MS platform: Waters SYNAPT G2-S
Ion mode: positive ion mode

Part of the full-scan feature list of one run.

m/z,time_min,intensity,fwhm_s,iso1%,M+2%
234.1850,17.11,8.6e2,206,-,-
760.5753,17.11,6.3e2,132,-,-
834.7570,17.11,6.1e2,58,-,-
628.4972,17.11,5.5e2,83,-,-
731.1273,17.11,4.3e2,34,-,-
429.2362,17.11,4.2e2,41,-,-
227.2003,17.17,9.4e2,173,-,-
816.6616,17.17,7.5e2,34,-,-
808.7304,17.17,7.2e2,24,-,-
803.6627,17.17,6.3e2,37,-,-
195.1127,17.17,6.2e2,73,-,-
325.2128,17.17,4.9e2,34,-,-
399.3591,17.17,4.8e2,34,-,-
845.7045,17.25,1.1e3,58,-,-
723.5165,17.25,1.0e3,95,-,-
226.1435,17.25,9.5e2,198,-,-
539.1622,17.25,9.4e2,201,-,-
363.3083,17.25,8.6e2,161,-,-
328.2081,17.25,8.0e2,98,-,-
312.3605,17.25,7.6e2,49,-,-
570.5939,17.25,4.5e2,37,-,-
431.0875,17.31,1.7e3,41,-,-
815.6470,17.31,1.6e3,61,-,-
227.1832,17.31,1.2e3,107,-,-
495.2642,17.31,1.1e3,58,-,-
170.1363,17.31,9.7e2,234,-,-
813.6042,17.31,9.4e2,70,-,-
476.3041,17.31,9.4e2,275,-,-
759.5746,17.31,8.3e2,82,-,-
849.7760,17.31,7.1e2,29,-,-
804.6457,17.31,7.0e2,82,-,-
520.1367,17.31,7.0e2,276,-,-
505.0957,17.31,6.7e2,37,-,-
644.4932,17.31,6.7e2,164,-,-
710.1920,17.31,6.5e2,34,-,-
256.2632,17.31,6.5e2,247,-,-
281.1848,17.31,6.1e2,169,-,-
584.4688,17.31,5.9e2,42,-,-
439.1927,17.31,5.4e2,91,-,-
428.3713,17.31,5.3e2,25,-,-
